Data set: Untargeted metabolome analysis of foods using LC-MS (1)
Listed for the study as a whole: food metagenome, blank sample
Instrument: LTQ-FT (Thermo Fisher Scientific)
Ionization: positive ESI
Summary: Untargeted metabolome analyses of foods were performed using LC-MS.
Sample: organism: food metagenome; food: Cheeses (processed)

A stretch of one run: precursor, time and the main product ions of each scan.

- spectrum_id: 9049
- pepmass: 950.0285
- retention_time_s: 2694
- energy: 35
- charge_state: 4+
491.394	2
735.383	13
736.458	4
806.421	13
807.447	3
909.182	4
916.173	3
965.237	3
992.366	3
998.284	86
1021.949	100
1103.342	33
1178.736	3
1989.785	6

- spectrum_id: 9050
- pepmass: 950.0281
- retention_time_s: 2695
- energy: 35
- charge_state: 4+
491.310	3
735.421	14
806.433	13
867.099	2
905.362	2
909.084	5
916.169	3
965.126	2
998.188	87
1021.820	100
1103.219	32
1178.756	3
1930.385	2
1978.028	8
1989.599	5
1994.546	8

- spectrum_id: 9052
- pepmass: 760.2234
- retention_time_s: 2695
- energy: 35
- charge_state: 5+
673.128	8
1042.885	5
1751.187	10
1874.297	10
1892.268	9
1897.483	16
1916.745	62
1917.756	29
1922.292	5
1923.598	10
1929.484	13
1935.135	7
1938.266	7
1958.333	9
1964.167	5
1965.267	48
1968.712	79
1969.497	32
1973.306	100
1978.310	13
1983.600	15
1984.384	9
1985.029	31
1987.153	13
1991.866	8
1992.517	49
1995.191	9
1998.039	53

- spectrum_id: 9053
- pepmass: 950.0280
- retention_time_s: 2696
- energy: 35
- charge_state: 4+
491.363	2
735.377	15
736.327	4
806.405	12
807.402	4
867.102	2
916.212	4
965.314	3
998.307	91
1021.980	100
1103.395	35
1178.780	2
1932.543	3
1971.289	2
1979.932	2
1997.321	5

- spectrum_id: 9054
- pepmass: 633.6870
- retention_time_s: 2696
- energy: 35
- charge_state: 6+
542.294	3
579.559	3
583.131	3
599.277	15
606.454	14
613.632	30
687.408	3
701.984	3
707.553	15
717.220	3
721.857	4
724.160	14
727.480	100
729.266	3
735.430	7
748.919	25
766.691	25
827.826	10
867.130	4
884.539	9
916.161	7
965.145	7
998.450	11
1021.977	19
1103.472	3
1949.714	10
1988.677	3
1989.501	4

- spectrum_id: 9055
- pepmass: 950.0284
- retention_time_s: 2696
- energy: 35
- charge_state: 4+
491.331	2
735.388	13
806.408	14
866.986	2
905.487	2
908.941	4
916.060	4
965.269	4
998.182	86
1021.834	100
1103.185	34
1178.635	4
1933.672	2
1952.082	5
1973.622	5

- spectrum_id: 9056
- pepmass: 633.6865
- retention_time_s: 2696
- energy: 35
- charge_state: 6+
579.387	9
599.219	15
606.369	16
613.526	39
650.672	5
707.582	20
721.692	6
724.003	10
727.416	100
728.603	5
735.197	8
748.928	23
766.644	20
827.764	7
867.299	5
884.322	12
916.304	10
965.296	14
998.058	10
998.817	8
1021.996	19
1899.532	5
1921.803	7
1961.526	7
1973.112	26
1980.071	15
1986.826	5
1999.248	7

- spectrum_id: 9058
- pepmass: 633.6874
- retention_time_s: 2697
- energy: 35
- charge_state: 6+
579.445	6
599.312	17
606.423	16
613.575	24
687.478	5
707.734	19
721.928	4
724.228	8
727.469	100
728.723	5
735.317	7
749.043	25
766.789	24
790.977	3
827.818	7
867.257	3
884.459	11
916.255	7
965.081	6
965.833	4
998.341	15
1022.025	25
1916.194	5
1944.450	5
1973.063	3
1986.371	4
1992.268	8
1998.282	8

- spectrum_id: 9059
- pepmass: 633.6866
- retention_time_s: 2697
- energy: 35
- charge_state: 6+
579.604	4
599.358	18
606.347	24
613.539	27
650.699	6
687.140	4
707.620	15
717.233	4
721.825	6
724.187	18
727.404	100
728.749	5
735.324	8
748.868	29
766.663	33
884.416	13
916.012	7
916.707	4
965.345	12
998.383	20
1021.582	5
1022.233	16
1930.328	3
1934.255	7
1937.821	8
1952.948	4
1992.791	5
1994.749	17

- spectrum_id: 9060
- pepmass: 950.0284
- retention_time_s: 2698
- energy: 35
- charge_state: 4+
735.432	12
736.516	4
806.399	14
807.478	3
905.399	2
909.326	4
916.461	2
965.368	4
992.258	3
998.442	90
1021.478	4
1022.082	100
1103.427	34
1178.898	4
1980.211	4
1988.715	4

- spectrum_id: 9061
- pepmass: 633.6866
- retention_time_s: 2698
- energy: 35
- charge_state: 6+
579.543	6
583.255	3
599.345	13
606.385	15
613.746	31
650.785	4
687.364	4
707.744	14
717.289	4
721.927	9
724.449	10
727.449	100
728.297	6
735.453	9
749.010	29
766.707	15
827.681	8
867.280	4
884.147	8
916.366	6
965.434	7
998.338	9
1022.018	16
1946.092	3
1978.586	4
1980.372	6
1983.893	15
1986.554	4

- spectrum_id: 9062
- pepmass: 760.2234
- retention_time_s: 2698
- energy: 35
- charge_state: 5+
491.206	6
650.615	10
687.468	9
717.239	10
722.006	6
724.234	53
727.561	100
735.347	24
736.443	9
749.007	70
766.485	12
767.101	26
806.460	18
807.427	6
815.333	6
827.882	32
867.255	20
884.485	25
909.207	71
911.003	6
916.177	27
916.852	9
965.401	56
998.394	46
1021.661	19
1022.285	48
1103.334	11
1979.650	9

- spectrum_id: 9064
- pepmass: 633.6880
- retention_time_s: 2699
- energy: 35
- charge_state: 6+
599.342	12
606.503	15
613.552	33
650.713	6
687.321	4
707.670	19
717.135	4
721.784	8
724.122	11
727.522	100
735.336	7
749.001	29
766.764	19
827.879	5
884.439	13
916.240	5
965.355	11
998.324	12
1021.834	11
1022.441	8
1869.617	4
1926.818	4
1937.088	4
1948.018	6
1972.361	5
1973.425	4
1991.633	7
1996.976	5

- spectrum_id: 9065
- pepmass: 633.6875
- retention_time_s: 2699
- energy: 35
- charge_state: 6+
542.286	3
599.346	12
606.396	21
613.473	31
662.196	3
687.258	5
707.647	16
717.334	4
721.854	4
723.887	10
727.479	100
728.831	4
730.035	5
735.414	6
748.982	22
766.680	25
827.633	7
884.207	13
916.148	5
965.447	13
997.944	4
998.601	9
1022.007	21
1103.283	3
1933.608	10
1943.750	14
1980.611	3
1999.356	6

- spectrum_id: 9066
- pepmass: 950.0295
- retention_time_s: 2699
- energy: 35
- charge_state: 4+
491.333	3
735.465	13
736.444	4
806.458	14
807.447	4
909.103	4
916.172	3
992.406	3
998.387	100
1016.047	2
1021.488	2
1022.094	98
1054.350	3
1102.964	7
1103.575	30
1178.927	4
1917.886	2
1935.343	2
1969.682	2
1976.513	3

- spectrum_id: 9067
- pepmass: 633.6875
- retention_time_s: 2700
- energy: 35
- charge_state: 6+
579.562	4
599.421	15
606.469	13
613.598	29
687.408	3
707.764	19
721.759	4
724.249	9
727.479	100
728.625	4
735.483	4
748.940	24
766.733	18
827.863	4
884.311	11
916.467	4
965.175	5
998.215	10
998.833	4
1021.864	9
1022.485	5
1938.656	3
1944.589	3
1956.954	8
1983.559	5
1991.976	7
1995.277	4
1998.662	6

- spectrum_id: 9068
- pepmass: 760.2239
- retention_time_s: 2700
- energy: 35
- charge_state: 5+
491.329	6
687.600	8
717.255	10
724.302	56
727.551	100
728.942	8
735.387	22
736.552	8
749.030	80
766.748	59
806.468	18
807.536	6
820.727	7
827.751	25
867.217	13
884.462	23
909.305	67
916.196	30
965.377	53
998.394	57
1022.136	68
1103.187	7
1103.880	6
1973.245	25
1978.380	13
1981.826	9
1995.427	7
1998.193	7

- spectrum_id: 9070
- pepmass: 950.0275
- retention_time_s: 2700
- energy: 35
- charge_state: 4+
735.434	13
736.488	4
806.450	12
807.502	3
867.338	3
909.037	3
916.451	4
998.401	87
1022.031	100
1022.790	3
1103.442	30
1178.794	4
1957.575	3
1976.282	2

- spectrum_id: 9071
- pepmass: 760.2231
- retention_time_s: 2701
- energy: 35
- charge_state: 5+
650.615	14
687.605	15
707.776	8
717.291	15
721.978	6
723.790	7
724.400	40
727.557	100
735.390	22
736.525	9
749.025	80
766.467	18
767.094	36
806.536	20
827.728	42
867.048	7
884.478	19
909.196	65
916.361	33
965.410	66
998.232	37
998.889	19
1021.622	9
1022.238	67
1103.572	15
1927.141	8
1971.476	11
1986.564	13

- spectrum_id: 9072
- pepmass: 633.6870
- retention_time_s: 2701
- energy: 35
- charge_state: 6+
542.291	2
579.350	3
583.263	4
599.428	14
606.452	15
613.609	29
662.325	2
687.435	5
707.671	18
717.303	3
721.908	5
724.257	10
727.527	100
735.377	7
748.963	24
766.680	16
767.374	3
827.798	7
884.458	8
916.150	4
965.219	7
998.003	5
998.678	8
1022.019	14
1957.429	3
1979.797	7
1993.869	4

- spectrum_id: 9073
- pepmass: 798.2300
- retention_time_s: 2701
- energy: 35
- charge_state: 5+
455.328	3
554.353	17
555.372	5
583.473	2
601.375	3
654.457	4
665.482	2
682.469	100
683.536	35
698.567	5
780.515	2
1998.956	3

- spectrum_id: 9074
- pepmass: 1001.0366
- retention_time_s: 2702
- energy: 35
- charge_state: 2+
326.254	16
778.437	11
781.931	4
797.691	3
821.135	3
824.633	4
829.778	12
830.654	3
838.736	47
870.894	3
878.404	5
887.326	12
1223.665	23
1224.744	9
1448.734	2
1658.744	5
1659.798	3
1675.903	100
1676.875	70
1878.910	3
1900.946	5
1932.787	4
1951.629	3
1968.439	9
1979.029	2
1981.439	3
1994.778	3
1996.670	7

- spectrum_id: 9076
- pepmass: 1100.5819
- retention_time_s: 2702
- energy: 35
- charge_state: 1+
337.196	5
365.248	9
576.365	2
577.375	15
594.443	94
609.463	12
627.457	5
741.397	2
821.538	12
838.447	100
843.530	4
853.642	4
871.481	68
968.604	4
1001.572	4
1081.946	2
1083.480	78

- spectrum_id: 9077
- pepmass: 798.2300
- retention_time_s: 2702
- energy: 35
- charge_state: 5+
455.313	3
554.370	17
555.354	4
601.383	3
654.469	3
665.381	3
682.445	100
683.513	30
698.533	4
780.209	3
1955.483	6
1973.648	3
1993.238	2
1995.509	2
1997.178	3

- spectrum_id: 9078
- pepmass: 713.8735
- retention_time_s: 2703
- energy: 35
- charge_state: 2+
244.206	10
442.293	2
485.399	2
503.299	3
616.357	6
626.722	38
640.920	3
655.438	6
689.559	2
772.604	9
810.565	22
811.602	8
923.630	9
924.645	5
1019.710	3
1022.615	4
1050.588	3
1165.603	2
1183.584	100

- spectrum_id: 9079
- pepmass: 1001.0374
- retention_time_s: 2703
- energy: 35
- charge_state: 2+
326.168	16
453.352	3
594.457	3
778.466	14
779.727	3
821.298	3
824.524	2
829.746	9
830.438	3
838.705	39
878.232	4
886.990	6
887.734	4
984.577	3
1205.598	2
1223.609	23
1224.747	15
1448.703	3
1562.790	2
1658.876	6
1675.849	100
1676.901	62
1847.402	4
1935.250	3
1955.616	3
1960.106	2
1973.174	8
1995.556	8

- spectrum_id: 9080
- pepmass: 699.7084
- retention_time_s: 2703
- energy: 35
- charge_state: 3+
267.148	2
295.052	8
394.088	4
465.156	4
817.053	41
817.656	27
852.746	41
902.299	100
903.197	6
1914.386	2
1967.363	4
1990.260	8
1994.347	2

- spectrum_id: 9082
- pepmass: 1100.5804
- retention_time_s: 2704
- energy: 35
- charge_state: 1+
337.217	4
365.248	10
576.800	2
577.494	14
594.394	100
609.436	11
627.322	6
741.443	2
821.477	10
838.444	98
843.437	4
871.493	78
968.522	6
1001.601	4
1082.673	13
1083.529	76

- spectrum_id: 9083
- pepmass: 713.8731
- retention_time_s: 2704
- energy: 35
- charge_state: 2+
244.140	12
503.335	3
626.704	24
655.525	6
772.477	11
810.498	10
811.643	6
923.719	7
924.717	3
1019.573	5
1022.724	3
1023.588	2
1050.661	3
1183.681	100

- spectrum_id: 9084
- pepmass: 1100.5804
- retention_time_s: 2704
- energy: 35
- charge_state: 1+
337.179	5
365.242	9
366.203	2
577.385	13
578.481	4
594.408	100
595.351	36
609.350	11
610.346	4
627.378	4
628.512	3
661.452	2
821.499	10
822.499	7
838.419	89
839.562	49
843.573	3
871.470	60
872.528	37
968.526	4
1001.477	3
1002.694	3
1082.714	7
1083.580	69
1084.598	48

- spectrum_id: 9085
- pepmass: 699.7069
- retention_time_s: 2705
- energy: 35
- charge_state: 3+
267.124	7
295.117	15
296.155	4
394.142	10
437.181	5
465.172	13
545.189	3
771.561	2
816.986	88
817.606	65
852.734	70
853.643	7
902.033	90
902.640	100
903.655	3
975.861	4
1962.611	2
1966.238	4
1985.113	8
1993.142	2
1996.292	10
1999.546	42

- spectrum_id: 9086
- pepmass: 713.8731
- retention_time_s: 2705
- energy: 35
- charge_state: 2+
244.201	14
616.344	2
626.664	14
627.489	3
640.812	2
655.383	6
772.449	7
810.534	6
811.654	3
923.515	3
1019.617	3
1183.582	100
1184.621	21

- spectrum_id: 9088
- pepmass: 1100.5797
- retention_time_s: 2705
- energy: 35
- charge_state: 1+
337.173	5
365.249	10
577.337	12
594.378	100
609.422	12
627.528	5
741.428	3
821.556	13
838.446	91
843.581	6
853.405	3
871.480	73
968.689	6
1001.392	5
1065.540	3
1082.881	16
1083.602	70

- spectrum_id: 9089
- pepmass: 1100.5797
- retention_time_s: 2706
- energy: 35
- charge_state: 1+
337.244	4
365.267	9
576.815	5
577.434	11
578.366	3
594.381	100
595.446	23
609.477	8
610.390	2
627.350	5
661.433	2
820.881	3
821.488	9
822.406	5
838.466	93
839.474	35
843.438	3
871.483	62
872.552	28
968.487	4
969.657	2
1001.489	3
1002.586	3
1065.749	2
1082.681	9
1083.543	61
1084.531	39

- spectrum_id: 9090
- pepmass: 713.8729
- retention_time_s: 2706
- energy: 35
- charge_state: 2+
244.235	12
616.363	3
626.694	20
640.740	2
655.482	6
772.515	9
810.569	9
811.528	4
923.648	4
924.626	2
1019.595	4
1183.668	100

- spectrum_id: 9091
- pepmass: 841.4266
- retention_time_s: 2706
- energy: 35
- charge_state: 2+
260.090	3
371.102	4
389.304	2
502.357	13
591.210	4
647.445	3
665.316	6
668.900	13
684.438	4
704.455	3
711.964	4
722.386	22
725.667	4
734.480	100
762.062	3
766.984	7
775.347	2
775.963	36
818.655	3
823.622	6
960.044	5
960.663	43
1017.655	10
1180.594	71
1293.651	34
1422.735	22
1467.884	3

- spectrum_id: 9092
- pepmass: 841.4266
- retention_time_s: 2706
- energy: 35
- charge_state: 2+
389.184	3
502.381	14
591.260	4
647.726	2
665.372	6
669.057	14
684.479	4
704.321	3
711.871	3
712.550	2
722.291	17
723.404	5
725.776	4
734.629	100
766.912	4
775.872	25
776.474	15
823.790	7
960.515	33
961.582	13
1017.605	8
1018.527	3
1180.600	52
1181.703	24
1293.773	24
1294.790	11
1422.751	12
1423.780	7

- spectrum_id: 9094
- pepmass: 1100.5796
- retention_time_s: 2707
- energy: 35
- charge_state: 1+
337.303	4
365.228	8
577.304	13
578.443	4
594.381	100
595.423	35
609.424	12
610.429	3
627.432	3
628.470	3
741.432	3
821.513	9
822.401	8
838.472	94
839.507	53
843.476	4
844.595	3
853.575	2
871.462	71
872.571	38
968.515	5
969.517	3
1001.503	3
1002.588	4
1082.867	14
1083.546	68
1084.510	56

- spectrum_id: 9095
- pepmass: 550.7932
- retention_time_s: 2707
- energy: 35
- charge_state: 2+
213.135	2
230.184	19
245.021	4
263.117	4
419.839	8
479.206	10
484.777	2
497.283	14
507.207	74
594.382	100
604.419	19
609.418	7
661.318	3
741.502	3
838.516	20
871.452	85

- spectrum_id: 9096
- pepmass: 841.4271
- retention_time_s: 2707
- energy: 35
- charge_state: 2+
260.193	3
371.264	4
389.183	3
502.382	12
591.332	5
665.471	7
668.986	10
684.484	4
704.443	4
711.915	4
722.278	18
725.505	5
726.218	3
734.424	100
735.064	2
767.025	6
775.259	2
775.930	36
818.478	5
823.701	7
960.551	44
998.621	3
1017.575	13
1154.646	2
1180.634	77
1293.726	31
1422.822	21
1467.857	2

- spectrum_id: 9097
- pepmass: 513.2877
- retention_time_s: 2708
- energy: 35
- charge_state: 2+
199.115	4
245.135	26
355.411	3
373.286	14
414.282	24
486.229	2
540.428	5
583.434	12
653.490	37
781.461	100
827.503	25

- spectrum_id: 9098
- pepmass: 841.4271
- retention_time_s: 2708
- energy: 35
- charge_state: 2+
371.126	5
389.271	3
502.281	15
591.350	7
665.304	6
669.106	9
684.464	4
704.318	4
712.034	6
722.301	22
723.334	5
725.785	5
734.624	100
735.642	3
766.852	3
767.622	3
776.149	44
823.781	6
960.552	38
961.533	12
1017.525	12
1018.646	5
1180.675	65
1181.670	23
1293.647	24
1294.747	13
1422.717	12
1423.846	8

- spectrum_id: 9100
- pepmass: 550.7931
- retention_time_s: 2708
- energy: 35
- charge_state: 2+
230.160	14
245.232	4
263.039	5
360.090	3
419.815	6
479.231	8
497.380	11
507.192	67
594.385	100
604.400	16
609.475	6
661.508	3
741.564	3
838.567	16
871.446	82

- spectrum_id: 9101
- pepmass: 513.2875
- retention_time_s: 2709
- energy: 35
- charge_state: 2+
199.064	3
245.170	30
373.257	19
414.274	25
486.255	3
540.416	4
583.386	12
653.443	42
781.589	100
827.565	29

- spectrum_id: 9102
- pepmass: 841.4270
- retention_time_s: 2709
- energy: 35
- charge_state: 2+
260.207	2
371.223	4
389.266	3
502.283	12
591.192	6
647.377	2
665.408	6
668.893	12
684.425	2
704.378	5
711.959	3
722.369	19
725.831	4
734.427	100
766.977	5
775.963	37
784.024	3
823.675	5
960.632	43
998.381	2
1017.605	11
1154.586	3
1180.616	76
1293.726	40
1422.747	20

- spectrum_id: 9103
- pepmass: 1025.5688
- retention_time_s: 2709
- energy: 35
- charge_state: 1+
583.541	5
653.525	3
781.572	57
827.457	100

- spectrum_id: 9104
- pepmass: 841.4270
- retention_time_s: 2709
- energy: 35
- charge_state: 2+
371.173	3
389.220	3
502.281	10
647.382	3
665.372	4
669.184	8
684.533	3
704.431	3
711.831	5
722.329	16
723.272	4
725.609	3
734.618	100
767.034	2
776.101	32
823.766	6
960.536	30
961.589	8
998.466	3
1017.607	8
1018.576	3
1041.772	4
1180.607	49
1181.715	18
1293.654	23
1294.743	9
1422.679	10
1423.877	7

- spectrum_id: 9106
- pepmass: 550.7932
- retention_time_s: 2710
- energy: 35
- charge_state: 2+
230.121	20
235.123	2
244.961	5
263.004	5
360.161	2
419.838	12
479.174	8
497.347	14
507.158	71
576.522	2
594.379	100
604.443	18
609.419	7
661.336	3
741.589	3
838.461	22
871.424	93

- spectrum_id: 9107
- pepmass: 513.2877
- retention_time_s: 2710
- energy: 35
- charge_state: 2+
199.012	4
245.069	28
355.238	2
356.250	3
373.230	16
414.274	25
486.300	3
540.316	5
583.375	14
653.493	38
781.486	100
827.523	27

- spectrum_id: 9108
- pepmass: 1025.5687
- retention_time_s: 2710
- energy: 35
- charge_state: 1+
583.470	5
653.483	3
764.544	3
781.491	56
827.479	100

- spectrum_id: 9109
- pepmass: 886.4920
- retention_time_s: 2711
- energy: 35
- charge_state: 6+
850.186	2
1897.656	2
1930.880	3
1954.736	38
1959.265	100
1960.418	60
1969.714	3
1978.079	10
1984.429	2
1985.130	6
1993.135	8
1994.347	3
1995.477	7
1999.866	2
